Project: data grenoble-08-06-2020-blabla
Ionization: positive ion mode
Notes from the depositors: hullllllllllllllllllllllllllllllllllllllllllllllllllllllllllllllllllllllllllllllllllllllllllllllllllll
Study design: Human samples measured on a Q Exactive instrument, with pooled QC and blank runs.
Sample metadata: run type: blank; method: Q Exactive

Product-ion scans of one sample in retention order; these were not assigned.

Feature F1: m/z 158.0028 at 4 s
55.9351 207
72.9377 60
78.9975 108
90.9480 44
97.0079 425
106.9921 234
111.9684 58
125.0025 999
125.9610 45
128.9506 102
129.9789 50
135.9451 61
146.9611 127
153.9556 77

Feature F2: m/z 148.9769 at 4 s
79.0548 550
89.9963 412
91.0578 883
93.0374 578
93.0703 945
104.0319 427
107.9062 456
117.0511 457
121.0284 999
121.1005 599
125.9610 607
130.9665 465
131.0492 660

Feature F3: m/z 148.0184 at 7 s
92.0491 579
97.0081 553
120.0442 769
130.0278 863
138.0340 999

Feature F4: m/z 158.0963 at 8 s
55.9351 331
72.9376 96
78.9975 92
90.9481 66
97.0079 432
106.9921 235
111.9684 72
125.0025 999
125.9609 70
128.9505 166
135.9450 84
146.9610 210
153.9555 147
158.0961 551

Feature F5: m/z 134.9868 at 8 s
55.9351 426
71.9297 56
72.9377 178
78.9975 121
79.0548 58
89.9403 46
90.9481 171
93.0702 43
97.0079 999
106.9922 50
107.9508 73
108.9587 67
125.0024 287
125.9609 161

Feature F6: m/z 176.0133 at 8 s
55.9351 219
78.9976 53
88.9688 69
90.9480 64
97.0079 274
106.9922 246
125.0025 999
125.9611 70
128.9507 252
135.9454 122
146.9611 298
153.9558 135
158.0023 168
176.0130 180

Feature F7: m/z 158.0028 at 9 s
55.9351 187
70.9424 43
72.9376 49
78.9975 95
97.0079 414
106.9922 246
111.9686 64
125.0025 999
125.9609 39
128.9507 92
129.9791 42
135.9455 58
146.9611 131
153.9555 73

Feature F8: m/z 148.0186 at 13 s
92.0502 671
97.0083 564
130.0286 867
138.0342 999

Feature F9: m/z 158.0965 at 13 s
55.9352 308
72.9378 82
78.9976 88
90.9481 64
97.0080 435
106.9923 234
111.9686 54
125.0026 999
125.9611 64
128.9508 144
135.9455 84
146.9612 188
153.9559 119
158.0964 583

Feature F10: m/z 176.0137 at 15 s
55.9352 167
72.9379 48
78.9979 75
88.9690 55
97.0082 287
106.9924 247
125.0028 999
125.9614 61
128.9511 197
135.9455 65
146.9614 280
153.9560 124
158.0030 193
176.0135 198

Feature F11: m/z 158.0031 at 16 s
55.9352 127
72.9378 35
78.9977 97
97.0081 402
106.9923 253
111.9686 55
125.0027 999
125.9610 36
128.9509 73
129.9789 34
135.9454 45
146.9614 105
153.9559 57

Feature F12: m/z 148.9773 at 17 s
73.0476 579
75.0268 307
91.0579 999
93.0374 640
107.0862 316
107.9066 365
117.1467 288
121.0285 729
121.0643 283
125.9605 296
131.0494 321
148.9762 288

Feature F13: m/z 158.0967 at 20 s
55.9353 290
72.9379 78
78.9977 83
90.9483 54
97.0081 395
106.9924 230
111.9687 43
125.0028 999
125.9612 67
128.9510 137
135.9455 76
146.9614 209
153.9559 108
158.0965 409

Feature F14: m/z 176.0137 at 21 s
55.9352 155
78.9978 49
88.9690 60
90.9483 53
97.0081 311
106.9923 270
125.0028 999
125.9610 64
128.9510 171
135.9452 80
146.9614 227
153.9560 106
158.0029 171
176.0136 202

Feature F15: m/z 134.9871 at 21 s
55.9352 377
71.9297 41
72.9380 122
78.9977 115
79.0547 41
90.9484 103
93.0703 42
97.0081 999
106.9920 36
107.0493 42
107.0859 47
108.9586 47
125.0027 277
125.9610 79

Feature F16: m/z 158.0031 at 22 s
55.9352 128
70.9426 31
72.9379 36
78.9977 95
97.0081 409
106.9923 232
111.9687 48
125.0027 999
125.9608 31
128.9508 64
129.9791 31
135.9453 42
146.9613 92
153.9560 57

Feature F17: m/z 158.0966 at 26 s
55.9352 229
72.9378 61
78.9976 95
90.9481 45
97.0080 386
106.9922 220
111.9686 43
125.0026 999
125.9611 59
128.9508 126
135.9453 81
146.9612 184
153.9558 114
158.0963 432

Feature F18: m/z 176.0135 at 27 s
55.9352 152
78.9975 56
88.9689 44
97.0080 260
106.9922 250
125.0026 999
125.9609 49
128.9508 167
135.9453 72
146.9612 222
148.0182 36
153.9558 119
158.0027 191
176.0135 182

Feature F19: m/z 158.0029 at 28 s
55.9352 123
72.9378 34
78.9976 86
97.0080 411
106.9923 218
111.9685 38
125.0026 999
128.9508 66
135.9454 36
146.9612 89
153.9558 49

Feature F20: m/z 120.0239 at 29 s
60.9872 59
73.9383 56
75.0410 36
78.9976 91
84.9600 58
91.9485 47
92.0501 71
97.0080 568
120.0237 999

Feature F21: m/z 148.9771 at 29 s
50.9644 331
65.0393 324
75.0266 415
91.0578 892
121.0286 999
143.9266 674
148.9771 501

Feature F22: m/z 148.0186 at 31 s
74.9879 449
92.0497 532
96.9498 510
97.0080 653
120.0446 576
130.0288 999
138.0337 833
145.8547 495
146.1918 511

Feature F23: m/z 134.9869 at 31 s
55.9352 338
71.9298 50
72.9377 143
78.9977 125
79.0547 42
89.9402 47
90.9481 160
93.0703 48
97.0080 999
106.9922 45
107.0494 58
107.0856 47
125.0027 270
125.9612 94

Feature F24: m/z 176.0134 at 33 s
55.9352 149
72.9377 35
78.9976 71
88.9689 42
90.9482 35
97.0080 294
106.9922 289
125.0026 999
128.9509 156
135.9455 82
146.9612 210
153.9556 108
158.0025 169
176.0132 231

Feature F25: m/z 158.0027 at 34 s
55.9351 126
72.9376 31
78.9975 84
97.0078 395
106.9920 232
111.9685 44
125.0024 999
128.9506 61
135.9451 36
146.9610 83
153.9554 44

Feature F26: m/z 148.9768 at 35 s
59.9768 448
65.0390 542
73.0471 667
91.0580 999
93.0367 931
93.0701 570
107.9067 441
121.0281 600
121.1012 471
143.9265 725
148.9760 468

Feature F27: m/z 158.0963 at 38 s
55.9351 126
78.9975 109
97.0079 432
106.9921 228
125.0025 999
128.9506 69
135.9451 34
146.9610 91
153.9556 50
158.0961 207

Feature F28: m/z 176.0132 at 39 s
78.9976 78
97.0080 306
106.9922 288
125.0026 999
158.0027 172
176.0133 177

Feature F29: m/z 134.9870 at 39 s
78.9976 118
97.0080 999
106.9922 54
125.0026 266

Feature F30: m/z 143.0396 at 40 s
60.9871 34
78.9975 75
97.0080 239
97.0652 31
102.0133 42
116.9725 43
118.9677 48
120.0237 999

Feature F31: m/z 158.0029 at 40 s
78.9976 159
97.0080 375
106.9922 335
125.0026 999

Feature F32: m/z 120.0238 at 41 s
60.9871 104
67.9513 27
68.9528 146
78.9976 155
84.9602 280
97.0079 395
102.0131 40
102.9705 37
120.0236 999

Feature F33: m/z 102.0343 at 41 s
56.9656 999
70.0132 54
71.9525 36
78.9976 44
79.0184 513
84.9602 412
85.0288 48
88.0236 372
97.0080 136

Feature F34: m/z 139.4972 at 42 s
56.9656 43
57.9356 235
68.9527 56
77.9518 37
80.9455 54
98.9617 32
111.9687 35
116.9723 999

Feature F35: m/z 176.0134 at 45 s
55.9352 80
78.9976 70
97.0080 293
106.9922 293
125.0026 999
128.9507 81
135.9451 36
146.9613 107
148.0184 31
153.9557 52
158.0027 177
176.0131 201

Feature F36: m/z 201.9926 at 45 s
78.9975 138
97.0080 912
120.0237 236
130.0080 389
148.0184 999
156.9746 93
178.9572 59

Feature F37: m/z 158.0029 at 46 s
55.9352 79
78.9976 100
97.0080 426
106.9922 226
125.0026 999
128.9507 46
146.9612 60
153.9556 37

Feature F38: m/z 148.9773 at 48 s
52.9805 297
69.0165 368
73.0475 465
75.0266 368
84.9600 318
85.0482 529
91.0578 999
93.0373 633
107.9065 637
121.0285 680
121.9667 427
143.9270 533
148.9766 323

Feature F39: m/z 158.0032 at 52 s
55.9353 102
78.9977 102
97.0082 391
106.9924 227
111.9687 31
125.0028 999
128.9510 50
146.9614 74
153.9561 47

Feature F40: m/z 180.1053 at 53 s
55.9353 999
56.9431 210
72.9379 680
90.9484 686
105.9351 440
113.9641 997
118.9429 209
123.9457 615
131.9744 777
135.9456 293
141.9589 308
153.9559 318
159.9694 423
163.9401 987

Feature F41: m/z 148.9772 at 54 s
53.0735 279
53.9248 318
66.0986 342
69.9268 341
71.0499 341
73.0475 477
75.0270 480
84.9605 301
88.0488 351
91.0578 999
93.0705 309
121.0289 551
121.9664 345
148.9771 538

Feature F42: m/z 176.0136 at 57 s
55.9353 113
72.9379 39
78.9977 87
88.9689 34
97.0082 331
106.9924 277
125.0028 999
125.9613 54
128.9508 131
135.9455 83
146.9613 160
153.9560 88
158.0030 180
176.0136 175

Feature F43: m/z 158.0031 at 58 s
55.9353 98
78.9977 92
97.0081 421
106.9923 221
111.9686 35
125.0028 999
128.9509 46
146.9613 65
153.9560 40

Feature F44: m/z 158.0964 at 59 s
55.9352 176
72.9377 51
78.9976 106
90.9482 39
97.0080 428
106.9922 236
111.9685 31
125.0026 999
125.9612 46
128.9508 92
135.9453 59
146.9612 137
153.9557 75
158.0963 311

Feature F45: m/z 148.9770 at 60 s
73.0476 460
91.0578 999
93.0369 517
121.0288 415
121.1014 336
125.9611 307
143.9278 385

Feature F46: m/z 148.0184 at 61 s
96.9473 829
96.9524 655
97.0080 599
120.0453 568
130.0282 834
148.0189 999

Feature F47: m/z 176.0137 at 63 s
55.9352 114
72.9380 34
78.9977 62
88.9689 41
97.0081 319
106.9923 253
125.0027 999
125.9614 47
128.9511 123
135.9454 74
146.9614 163
153.9560 83
158.0029 160
176.0134 186

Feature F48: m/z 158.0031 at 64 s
55.9352 87
78.9976 84
97.0081 404
106.9923 229
125.0027 999
128.9509 49
146.9614 70
153.9558 48

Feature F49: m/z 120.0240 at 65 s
57.9977 28
78.9977 124
92.0499 48
97.0081 626
118.1557 31
120.0238 999

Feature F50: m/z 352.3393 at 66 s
57.0706 67
59.0320 263
61.0112 195
73.0473 145
75.0266 269
77.0424 573
79.0215 153
91.0579 440
93.0370 546
119.0891 93
145.1053 93
236.1015 70
329.3228 646
352.3392 999

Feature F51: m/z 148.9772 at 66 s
73.0475 627
75.0266 390
84.9604 365
91.0577 999
92.0179 353
93.0371 474
93.0699 333
107.0855 403
121.0290 556
143.9277 520

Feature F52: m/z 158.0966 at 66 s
55.9352 197
72.9378 44
78.9977 90
88.9690 30
90.9482 37
97.0081 431
106.9923 266
125.0027 999
125.9611 44
128.9508 100
135.9454 51
146.9612 121
153.9558 80
158.0964 309

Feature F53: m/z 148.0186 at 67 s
94.9762 539
96.9511 999
97.0079 686
130.0288 839

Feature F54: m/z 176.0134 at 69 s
55.9352 100
78.9975 79
97.0080 320
106.9922 266
125.0026 999
125.9612 38
128.9508 119
135.9451 68
146.9611 130
153.9556 79
158.0027 180
176.0132 191

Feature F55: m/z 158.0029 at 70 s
55.9352 109
72.9377 33
78.9976 102
97.0080 418
106.9922 234
125.0025 999
128.9508 56
135.9451 32
146.9611 73
153.9558 49

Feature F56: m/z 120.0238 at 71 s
60.9873 65
78.0571 33
78.9975 103
91.9489 44
92.0500 48
97.0080 679
102.0133 37
120.0238 999

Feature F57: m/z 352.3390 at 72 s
59.0320 179
61.0111 195
73.0474 143
75.0267 173
77.0422 539
79.0215 156
91.0578 485
93.0370 678
97.1021 80
105.0733 130
131.9031 58
219.1894 55
329.3230 846
352.3393 999

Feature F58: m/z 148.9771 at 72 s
73.0475 999
75.0270 663
91.0581 947
93.0375 826
93.0706 590
107.9062 646
121.0287 725
148.9768 764

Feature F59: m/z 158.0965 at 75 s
55.9352 188
72.9378 43
78.9976 101
90.9483 41
97.0081 427
106.9923 224
125.0027 999
125.9612 35
128.9509 95
135.9453 51
146.9614 137
153.9559 91
158.0965 306

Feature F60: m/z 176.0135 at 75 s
55.9352 109
78.9977 76
88.9688 47
97.0080 264
106.9924 237
125.0027 999
125.9613 39
128.9509 117
135.9455 67
146.9613 144
148.0186 35
153.9559 57
158.0029 143
176.0135 182

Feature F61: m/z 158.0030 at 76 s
55.9353 95
72.9379 33
78.9977 88
97.0081 404
106.9923 235
125.0027 999
128.9510 64
135.9453 30
146.9614 76
153.9559 41

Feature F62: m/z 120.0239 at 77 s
60.9872 45
78.9977 140
81.0976 40
92.0499 66
97.0081 628
120.0239 999

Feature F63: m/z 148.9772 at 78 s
59.0576 285
67.9603 377
73.0473 570
91.0580 999
93.0372 709
107.9063 350
121.0286 357

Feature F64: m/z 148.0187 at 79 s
75.9161 384
92.0500 523
97.0085 659
120.0237 548
130.0289 999
148.0190 948

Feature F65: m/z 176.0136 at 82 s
55.9352 79
78.9977 72
97.0081 294
106.9923 248
125.0027 999
125.9610 32
128.9509 101
135.9453 44
146.9612 127
153.9558 58
158.0029 193
176.0133 210

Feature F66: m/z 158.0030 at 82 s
55.9352 74
78.9976 103
97.0081 389
106.9923 253
125.0027 999
128.9507 45
146.9613 55
153.9558 35

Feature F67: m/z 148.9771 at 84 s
68.9370 568
91.0581 757
93.0368 700
93.0704 684
97.9488 451
143.9283 589
148.9770 999

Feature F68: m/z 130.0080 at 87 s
78.9975 66
84.0449 999
84.0813 35
97.0080 680
120.0237 151

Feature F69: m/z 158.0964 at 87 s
55.9352 170
72.9377 39
78.9975 91
97.0080 422
106.9921 240
125.0025 999
125.9610 39
128.9507 80
135.9451 50
146.9611 112
153.9556 67
158.0962 202

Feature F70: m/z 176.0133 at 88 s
55.9352 80
78.9976 68
97.0080 280
106.9921 260
125.0025 999
128.9508 105
135.9452 47
146.9610 120
153.9557 56
158.0027 177
176.0131 177

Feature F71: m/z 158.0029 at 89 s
55.9352 76
78.9976 101
97.0080 400
106.9922 226
125.0026 999
128.9507 42
146.9611 59
153.9556 34

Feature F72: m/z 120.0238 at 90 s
60.9872 29
67.9641 28
78.9977 109
92.0500 44
96.0894 29
97.0081 610
101.9150 27
120.0239 999

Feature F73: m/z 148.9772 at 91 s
68.9351 810
68.9384 821
70.0105 557
91.0580 764
93.0705 645
121.0285 999
143.9274 804
148.9774 764

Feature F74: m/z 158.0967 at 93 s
55.9353 167
72.9378 41
78.9977 97
90.9483 33
97.0081 399
106.9923 230
125.0028 999
125.9612 40
128.9509 84
135.9455 50
146.9614 113
153.9560 64
158.0965 215

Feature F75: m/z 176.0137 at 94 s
55.9353 73
78.9977 70
97.0081 321
106.9923 293
125.0027 999
128.9509 91
135.9457 49
146.9614 96
153.9557 45
158.0031 190
176.0135 197

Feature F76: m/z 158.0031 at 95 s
55.9352 91
78.9977 94
97.0081 429
106.9923 246
125.0027 999
128.9509 46
146.9613 63
153.9559 40

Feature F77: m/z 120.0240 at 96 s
60.9873 49
65.0334 27
68.0818 27
75.8759 25
78.9977 113
92.0498 42
96.9475 29
97.0082 646
102.0134 47
115.9316 27
120.0238 999

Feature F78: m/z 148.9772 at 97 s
65.0391 666
68.9368 853
73.0476 751
91.0581 999
93.0702 897
100.0802 630
107.9057 562
121.0283 853
143.9272 667

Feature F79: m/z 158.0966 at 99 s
55.9353 169
72.9378 38
78.9977 101
90.9483 31
97.0081 423
106.9924 247
125.0028 999
125.9611 37
128.9509 78
135.9454 45
146.9614 120
153.9559 65
158.0965 216

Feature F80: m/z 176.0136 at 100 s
55.9353 83
78.9977 81
97.0081 282
106.9924 257
125.0028 999
128.9508 106
135.9451 48
146.9613 117
148.0185 35
153.9561 63
158.0030 180
176.0134 181

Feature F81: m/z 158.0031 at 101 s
55.9352 79
78.9977 103
97.0081 399
106.9924 231
125.0028 999
128.9509 40
146.9613 60
153.9560 32

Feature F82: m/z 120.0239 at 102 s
60.9872 51
78.9975 75
92.0498 47
97.0081 565
120.0238 999

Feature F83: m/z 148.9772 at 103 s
73.0474 327
75.0266 282
77.0087 269
91.0578 999
93.0372 342
109.9518 251
121.0284 403
131.0494 326
148.9772 356

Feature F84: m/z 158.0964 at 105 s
55.9352 166
72.9378 39
78.9976 99
97.0080 405
106.9922 222
125.0026 999
125.9609 36
128.9507 87
135.9452 45
146.9612 112
153.9557 69
158.0963 214

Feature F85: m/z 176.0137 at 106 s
55.9353 90
78.9978 53
97.0082 273
106.9925 250
125.0028 999
128.9510 90
135.9454 52
146.9615 117
153.9561 67
158.0030 209
176.0136 184

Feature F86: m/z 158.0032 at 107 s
55.9353 72
78.9977 90
97.0082 417
106.9924 252
125.0028 999
128.9509 39
146.9615 49
153.9561 35

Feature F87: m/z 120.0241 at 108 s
60.9872 54
78.9979 131
92.0503 49
92.0581 25
97.0082 668
102.0131 39
120.0239 999

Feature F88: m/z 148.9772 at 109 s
52.8992 510
56.0075 369
66.9309 392
73.0477 486
81.0707 629
91.0579 999
93.0374 468
107.0856 425
121.0287 642
143.9273 444
148.9767 915

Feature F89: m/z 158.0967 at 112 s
55.9352 148
72.9379 40
78.9977 93
90.9483 31
97.0081 423
106.9923 226
125.0028 999
125.9613 35
128.9509 77
135.9454 44
146.9614 116
153.9559 66
158.0965 207

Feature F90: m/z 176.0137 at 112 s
55.9352 88
78.9977 77
97.0082 317
106.9924 268
125.0028 999
128.9510 105
135.9458 44
146.9613 147
153.9561 59
158.0030 195
176.0134 173

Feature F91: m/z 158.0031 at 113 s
55.9353 73
78.9977 90
97.0082 411
106.9924 228
125.0028 999
128.9510 43
146.9615 50
153.9560 33
